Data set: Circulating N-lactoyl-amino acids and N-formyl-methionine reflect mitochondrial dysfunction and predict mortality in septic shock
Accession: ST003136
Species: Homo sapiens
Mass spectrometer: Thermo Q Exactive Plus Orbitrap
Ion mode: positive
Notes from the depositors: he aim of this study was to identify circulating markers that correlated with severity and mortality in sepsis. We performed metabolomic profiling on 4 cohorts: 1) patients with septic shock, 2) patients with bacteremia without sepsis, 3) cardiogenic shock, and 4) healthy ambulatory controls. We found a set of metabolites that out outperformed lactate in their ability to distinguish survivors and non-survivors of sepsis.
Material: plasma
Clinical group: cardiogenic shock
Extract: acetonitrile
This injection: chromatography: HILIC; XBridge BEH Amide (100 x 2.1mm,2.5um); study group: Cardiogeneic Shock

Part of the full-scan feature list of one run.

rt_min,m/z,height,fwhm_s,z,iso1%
5.75,430.104,5.4e5,9,-,-
5.75,532.981,4.5e5,7,-,-
5.75,159.996,4.3e5,6,-,-
5.75,858.993,4.0e5,9,-,-
5.75,695.992,3.1e5,6,-,-
5.75,940.996,2.7e5,6,-,-
5.77,471.976,1.1e6,6,-,-
5.77,309.977,1.1e6,6,-,-
5.77,776.027,1.0e6,6,-,-
5.77,575.495,9.7e5,6,1,59
5.77,717.986,9.5e5,6,-,-
5.77,635.982,9.4e5,6,-,-
5.77,186.984,7.7e5,34,-,-
5.77,696.031,7.6e5,7,-,-
5.77,391.980,7.2e5,5,-,-
5.77,858.031,6.2e5,5,-,-
5.77,637.989,6.1e5,5,-,-
5.77,555.986,5.9e5,7,-,-
5.77,778.034,5.9e5,7,-,-
5.77,698.981,5.8e5,8,-,-
5.77,298.025,4.8e5,6,-,-
5.77,657.497,4.5e5,6,-,-
5.77,535.497,4.1e5,6,-,-
5.77,881.990,3.8e5,7,-,-
5.77,751.481,3.5e5,6,-,-
5.77,719.990,3.3e5,5,-,-
5.77,659.943,2.6e5,5,-,-
5.77,78.106,2.5e5,7,-,-
5.77,599.937,2.5e5,7,-,-
5.79,75.444,1.1e6,6,-,-
5.79,616.496,9.5e5,5,-,-
5.79,575.977,8.9e5,9,-,-
5.79,534.975,7.9e5,8,-,-
5.79,500.992,7.2e5,20,-,-
5.79,657.978,6.6e5,10,-,-
5.79,669.959,6.1e5,7,-,-
5.79,104.983,6.0e5,33,-,-
5.79,616.977,5.5e5,11,-,-
5.79,505.473,5.5e5,6,1,42
5.79,84.555,5.4e5,6,-,-
5.79,679.515,5.1e5,10,-,-
5.79,710.481,4.9e5,7,-,-
5.79,272.006,4.8e5,32,-,-
5.79,739.500,4.6e5,6,-,-
5.79,739.982,3.8e5,11,-,-
5.79,104.984,3.5e5,13,-,-
5.79,966.023,3.4e5,10,-,-
5.79,93.667,3.0e5,6,-,-
5.79,664.998,2.9e5,31,-,-
5.79,576.478,2.6e5,9,-,-
5.79,763.943,2.3e5,9,-,-
5.79,856.002,2.3e5,7,-,-
5.80,691.496,1.0e6,15,2,43
5.80,269.145,5.8e5,10,-,-
5.80,638.513,3.8e5,14,-,-
5.80,722.942,3.2e5,10,-,-
5.80,276.157,2.4e5,9,-,-
5.82,228.022,9.1e5,33,-,-
5.82,187.002,8.2e5,15,-,-
5.82,527.991,7.9e5,11,-,-
5.82,773.499,7.3e5,9,-,-
5.82,433.035,6.9e5,20,-,-
5.82,351.019,6.3e5,20,-,-
5.82,978.004,5.4e5,13,-,-
5.82,268.851,5.3e5,17,-,-
5.82,704.980,5.0e5,7,-,-
5.82,761.518,4.9e5,7,-,-
5.82,884.022,4.9e5,8,-,-
5.82,269.150,4.4e5,9,-,-
5.82,104.977,4.3e5,8,-,-
5.82,186.909,3.8e5,33,-,-
5.82,786.985,3.6e5,17,-,-
5.82,745.624,2.2e5,31,-,-
5.82,990.485,2.1e5,14,-,-
5.84,720.016,1.2e6,8,2,52
5.84,638.012,1.2e6,7,-,-
5.84,75.444,9.3e5,10,-,-
5.84,351.024,9.2e5,33,-,-
5.84,896.001,8.8e5,11,2,59
5.84,268.975,8.6e5,31,-,-
5.84,87.977,8.6e5,36,-,-
5.84,336.986,7.7e5,32,-,-
5.84,937.003,6.3e5,10,2,70
5.84,855.502,5.6e5,11,-,-
5.84,251.983,5.1e5,15,-,-
5.84,432.981,5.0e5,17,-,-
5.84,78.107,4.7e5,15,-,-
5.84,802.519,4.7e5,8,-,-
5.84,351.030,4.0e5,28,-,-
5.86,194.115,1.1e6,6,-,-
5.86,229.155,1.1e6,6,-,-
5.86,418.989,8.5e5,32,-,-
5.86,90.977,7.0e5,34,-,-
5.86,920.464,5.5e5,15,-,-
5.86,84.556,4.8e5,11,-,-
5.86,210.089,4.7e5,7,-,-
5.86,268.847,4.7e5,9,-,-
5.86,582.995,4.6e5,15,-,-
5.86,244.954,3.7e5,32,-,-
5.86,308.990,2.5e5,20,-,-
5.88,251.137,6.6e5,6,-,-
5.88,675.976,5.5e5,5,-,-
5.88,371.020,5.4e5,5,-,-
5.88,488.009,5.3e5,6,-,-
5.88,828.000,4.3e5,6,-,-
5.88,843.521,2.8e5,11,-,-
5.88,135.003,2.4e5,13,-,-
5.88,908.985,2.0e5,8,-,-
5.90,652.015,1.1e6,6,-,-
5.90,847.064,1.0e6,6,-,-
5.90,789.022,9.4e5,6,-,-
5.90,377.028,9.2e5,5,-,-
5.90,207.014,9.0e5,5,-,-
5.90,693.016,8.6e5,5,-,-
5.90,499.990,8.0e5,6,-,-
5.90,459.031,7.8e5,6,-,-
5.90,716.977,7.8e5,5,-,-
5.90,622.996,7.7e5,5,-,-
5.90,745.998,7.4e5,6,2,46
5.90,734.018,6.8e5,5,-,-
5.90,687.104,6.7e5,5,-,-
5.90,871.026,6.4e5,8,-,-
5.90,603.036,6.4e5,5,-,-
5.90,929.067,6.0e5,6,-,-
5.90,705.000,5.3e5,3,-,-
5.90,757.980,4.9e5,5,-,-
5.90,953.029,4.5e5,5,-,-
5.90,400.989,4.4e5,5,-,-
5.90,593.973,4.3e5,6,-,-
5.90,775.019,4.2e5,7,2,66
5.90,652.517,3.7e5,5,-,-
5.90,693.518,3.3e5,5,-,-
5.92,581.992,9.6e5,6,-,-
5.92,663.996,8.7e5,6,-,-
5.92,839.983,4.2e5,6,-,-
5.92,458.988,3.2e5,5,-,-
5.92,787.502,3.1e5,7,-,-
5.92,104.920,1.9e5,32,-,-
5.94,364.047,6.9e5,7,-,-
5.94,110.071,3.6e5,6,-,-
5.96,282.043,7.8e5,10,-,-
5.96,105.003,5.6e5,13,-,-
5.96,104.979,5.4e5,10,-,-
5.96,528.053,4.2e5,6,-,-
5.96,610.056,3.0e5,7,-,-
5.96,669.003,2.5e5,6,-,-
5.96,590.499,2.1e5,7,-,-
5.98,396.023,1.0e6,6,-,-
5.98,399.033,1.0e6,6,-,-
5.98,481.036,8.9e5,6,-,-
5.98,563.039,8.4e5,5,-,-
5.98,257.009,8.0e5,6,-,-
5.98,340.991,7.9e5,6,-,-
5.98,337.981,7.9e5,6,-,-
5.98,104.957,7.3e5,11,-,-
5.98,478.026,7.3e5,6,-,-
5.98,560.029,6.7e5,6,-,-
5.98,422.994,6.0e5,5,-,-
5.98,172.980,5.7e5,33,-,-
5.98,642.031,5.2e5,5,-,-
5.98,587.001,4.3e5,5,-,-
5.98,419.983,4.2e5,6,-,-
5.98,583.990,3.2e5,5,-,-
5.98,546.955,2.8e5,6,-,-
5.98,665.992,2.6e5,6,-,-
5.98,304.026,2.6e5,7,-,-
5.98,187.012,2.4e5,16,-,-
5.98,504.997,2.3e5,5,-,-
5.98,551.004,2.1e5,5,-,-
5.98,884.521,2.0e5,8,-,-
6.00,341.031,9.6e5,7,-,-
6.00,155.043,8.6e5,7,-,-
6.00,423.034,4.4e5,7,-,-
6.00,821.421,2.6e5,20,-,-
6.02,250.102,1.0e6,6,-,-
6.02,259.028,8.6e5,7,-,-
6.02,362.094,8.4e5,5,-,-
6.02,105.029,8.2e5,21,-,-
6.02,133.061,6.9e5,7,-,-
6.02,104.980,5.7e5,21,-,-
6.03,128.948,9.5e5,22,-,-
6.03,187.082,3.7e5,22,-,-
6.03,128.969,2.2e5,8,-,-
6.03,128.937,1.8e5,21,-,-
6.05,261.046,9.6e5,5,-,-
6.05,738.916,9.1e5,17,-,-
6.05,251.952,5.1e5,18,-,-
6.05,727.437,4.3e5,23,-,-
6.05,955.904,4.0e5,17,-,-
6.05,885.881,3.1e5,10,-,-
6.05,128.962,2.1e5,17,-,-
6.07,926.885,3.7e5,8,-,-
6.07,318.900,3.5e5,10,-,-
6.09,296.060,1.1e6,8,-,-
6.09,296.009,1.0e6,3,-,-
6.09,104.956,7.1e5,16,-,-
6.09,542.068,6.1e5,8,-,-
6.09,253.999,5.9e5,5,-,-
6.09,378.012,4.8e5,5,-,-
6.09,460.065,4.6e5,9,-,-
6.09,624.071,3.8e5,11,-,-
6.09,686.936,2.8e5,15,-,-
6.09,128.904,2.6e5,32,-,-
6.09,493.408,1.7e5,8,-,-
6.09,442.950,1.7e5,20,-,-
6.11,548.079,1.1e6,6,-,-
6.11,466.076,1.0e6,6,-,-
6.11,630.082,7.9e5,5,-,-
6.11,492.907,7.5e5,20,-,-
6.11,604.433,5.8e5,16,-,-
6.11,268.849,4.7e5,17,-,-
6.11,873.901,4.4e5,11,-,-
6.11,408.034,4.4e5,5,-,-
6.11,542.927,4.2e5,23,-,-
6.11,739.417,3.2e5,16,-,-
6.11,712.084,3.1e5,5,-,-
6.11,242.049,3.1e5,5,-,-
6.11,706.074,2.9e5,5,-,-
6.11,481.915,2.7e5,16,-,-
6.11,967.885,1.7e5,8,-,-
6.11,657.415,1.6e5,10,-,-
6.13,264.119,1.0e6,5,-,-
6.13,182.115,9.8e5,5,-,-
6.13,779.917,8.7e5,17,-,-
6.13,715.457,8.5e5,11,-,-
6.13,826.481,8.4e5,10,-,-
6.13,574.910,8.2e5,16,-,-
6.13,75.444,7.8e5,9,-,-
6.13,533.909,7.3e5,16,-,-
6.13,624.930,6.8e5,9,-,-
6.13,902.922,6.6e5,13,-,-
6.13,809.941,6.5e5,11,-,-
6.13,674.956,6.2e5,9,-,-
6.13,646.912,6.2e5,17,-,-
6.13,269.022,5.3e5,31,-,-
6.13,563.431,4.4e5,22,-,-
6.13,481.429,3.9e5,16,2,87
6.13,520.945,2.7e5,16,-,-
6.13,255.986,2.2e5,11,-,-
6.13,844.880,2.0e5,10,-,-
6.13,874.403,1.8e5,14,-,-
6.13,105.064,1.7e5,15,-,-
6.13,575.412,1.7e5,7,-,-
6.15,704.953,1.1e6,31,1,20
6.15,691.495,1.1e6,10,-,-
6.15,518.966,1.0e6,28,-,-
6.15,656.913,1.0e6,18,-,-
6.15,832.900,9.9e5,20,-,-
6.15,786.954,8.6e5,25,-,-
6.15,697.915,8.4e5,17,-,-
6.15,592.452,8.4e5,16,2,42
6.15,820.920,8.2e5,18,-,-
6.15,615.912,7.3e5,14,2,50
6.15,432.974,6.8e5,31,-,-
6.15,520.919,6.4e5,22,-,-
6.15,850.442,5.7e5,14,-,-
6.15,914.903,5.7e5,17,-,-
6.15,879.461,5.6e5,8,-,-
6.15,768.439,5.3e5,11,-,-
6.15,517.990,5.0e5,11,-,-
6.15,469.448,4.9e5,21,-,-
6.15,791.899,4.8e5,16,-,-
6.15,891.445,4.6e5,13,-,-
6.15,868.957,4.4e5,21,-,-
6.15,920.464,4.2e5,8,-,-
6.15,984.925,4.2e5,10,-,-
6.15,826.981,4.0e5,10,-,-
6.15,268.950,3.9e5,32,-,-
6.15,961.465,3.9e5,11,-,-
6.15,522.430,3.5e5,20,2,94
6.15,862.422,3.4e5,16,-,-
6.15,908.984,3.4e5,7,-,-
6.15,706.933,2.9e5,13,-,-
6.15,186.967,2.8e5,33,-,-
6.15,600.018,2.6e5,11,-,-
6.15,71.658,2.2e5,14,-,-
6.15,351.993,2.2e5,10,-,-
6.15,640.938,2.2e5,8,-,-
6.15,850.943,1.9e5,8,-,-
6.15,747.001,1.9e5,6,-,-
6.17,919.963,1.0e6,10,-,-
6.17,861.921,9.3e5,11,-,-
6.17,187.006,7.0e5,17,-,-
6.17,686.436,5.9e5,17,-,-
6.17,78.107,5.9e5,6,-,-
6.17,627.892,4.4e5,17,-,-
6.17,742.967,4.3e5,30,-,-
6.17,996.905,3.4e5,18,-,-
6.17,684.925,3.1e5,21,-,-
6.17,187.025,3.1e5,30,-,-
6.17,93.667,2.3e5,6,-,-
6.17,463.886,2.2e5,15,-,-
6.17,560.982,2.2e5,7,-,-
6.17,803.879,1.8e5,7,-,-
6.17,128.970,1.7e5,15,-,-
6.19,744.477,1.2e6,10,2,51
6.19,802.018,1.0e6,8,-,-
6.19,551.451,9.5e5,15,2,38
6.19,750.897,9.2e5,14,1,21
6.19,75.444,8.9e5,6,-,-
6.19,486.488,8.6e5,8,-,-
6.19,510.449,8.3e5,18,-,-
6.19,960.964,7.2e5,10,-,-
6.19,943.925,7.2e5,15,-,-
6.19,728.914,5.7e5,17,-,-
6.19,809.440,5.2e5,17,-,-
6.19,427.945,5.1e5,8,-,-
6.19,84.556,5.0e5,7,-,-
6.19,645.434,4.9e5,25,-,-
6.19,545.889,4.6e5,13,-,-
6.19,439.925,4.6e5,11,-,-
6.19,950.961,3.9e5,11,-,-
6.19,186.911,3.8e5,6,-,-
6.19,87.218,3.8e5,8,-,-
6.19,444.985,3.7e5,9,-,-
6.19,226.976,3.6e5,21,-,-
6.19,354.009,3.4e5,7,-,-
6.19,186.976,3.3e5,20,-,-
6.19,187.009,3.2e5,15,-,-
6.19,434.984,3.2e5,17,-,-
6.19,187.012,2.9e5,6,-,-
6.19,129.003,2.9e5,16,-,-
6.19,555.000,2.9e5,9,-,-
6.19,457.467,2.9e5,29,-,-
6.19,598.990,2.8e5,9,-,-
6.19,108.249,2.3e5,11,-,-
6.19,87.749,2.3e5,31,-,-
6.19,96.329,1.9e5,15,-,-
6.19,253.974,1.9e5,6,-,-
6.19,367.979,1.8e5,6,-,-
6.19,73.551,1.8e5,7,-,-
6.21,972.945,1.1e6,11,1,31
6.21,720.014,1.1e6,7,-,-
6.21,674.456,1.1e6,10,-,-
6.21,849.940,1.0e6,22,-,-
6.21,896.002,9.5e5,8,-,-
6.21,633.454,9.5e5,16,-,-
6.21,294.964,9.1e5,33,-,-
6.21,638.011,9.1e5,9,-,-
6.21,645.936,7.3e5,20,-,-
6.21,867.482,6.9e5,8,-,-
6.21,228.992,6.6e5,31,-,-
6.21,814.500,6.2e5,9,2,53
6.21,908.483,6.0e5,10,-,-
6.21,602.922,5.3e5,18,-,-
6.21,937.503,4.4e5,6,-,-
6.21,896.503,4.3e5,7,-,-
6.21,518.015,3.9e5,8,-,-
6.21,720.517,3.8e5,7,-,-
6.21,810.917,3.8e5,21,-,-
6.21,474.000,3.5e5,30,-,-
6.21,564.909,3.2e5,21,-,-
6.21,802.519,3.1e5,10,-,-
6.21,123.003,2.1e5,21,-,-
6.21,128.963,2.0e5,6,-,-
6.21,546.954,2.0e5,7,-,-
6.21,524.953,1.8e5,13,-,-
6.21,436.962,1.6e5,6,-,-
6.23,785.479,1.1e6,9,-,-
6.23,931.943,1.0e6,17,-,-
6.23,756.459,7.6e5,10,2,49
6.23,773.500,6.7e5,8,2,75
6.23,838.462,6.1e5,9,2,76
6.23,989.985,4.6e5,9,2,63
6.23,855.500,4.2e5,9,-,-
6.23,105.001,4.0e5,26,-,-
6.23,932.445,3.6e5,10,-,-
6.23,633.955,3.4e5,22,-,-
6.23,415.960,3.3e5,15,-,-
6.23,761.518,3.3e5,7,-,-
6.23,623.954,3.0e5,20,-,-
6.24,104.997,1.0e6,5,-,-
6.24,278.944,3.8e5,20,-,-
6.24,788.935,3.2e5,16,-,-
6.24,824.970,2.8e5,10,-,-
6.24,780.420,2.8e5,13,-,-
6.26,668.894,1.1e6,18,-,-
6.26,128.958,1.1e6,36,-,-
6.26,438.916,8.7e5,5,-,-
6.26,128.949,8.4e5,8,-,-
6.26,504.888,7.5e5,5,-,-
6.26,460.924,6.3e5,5,-,-
6.26,294.938,6.2e5,22,-,-
6.26,709.895,6.1e5,6,-,-
6.26,451.906,4.0e5,8,-,-
6.26,378.921,3.4e5,21,-,-
6.26,106.971,3.4e5,32,-,-
6.26,410.904,2.6e5,8,-,-
6.26,156.042,1.9e5,8,-,-
6.28,318.900,1.1e6,3,-,-
6.28,422.885,8.6e5,3,-,-
6.28,140.068,7.4e5,5,-,-
6.28,356.913,7.2e5,15,-,-
6.28,340.882,7.0e5,6,-,-
6.28,296.918,6.5e5,6,-,-
6.28,400.903,5.0e5,3,-,-
6.28,225.034,3.8e5,3,-,-
6.28,208.939,3.0e5,6,-,-
6.28,78.956,2.9e5,7,-,-
6.30,463.016,9.5e5,6,-,-
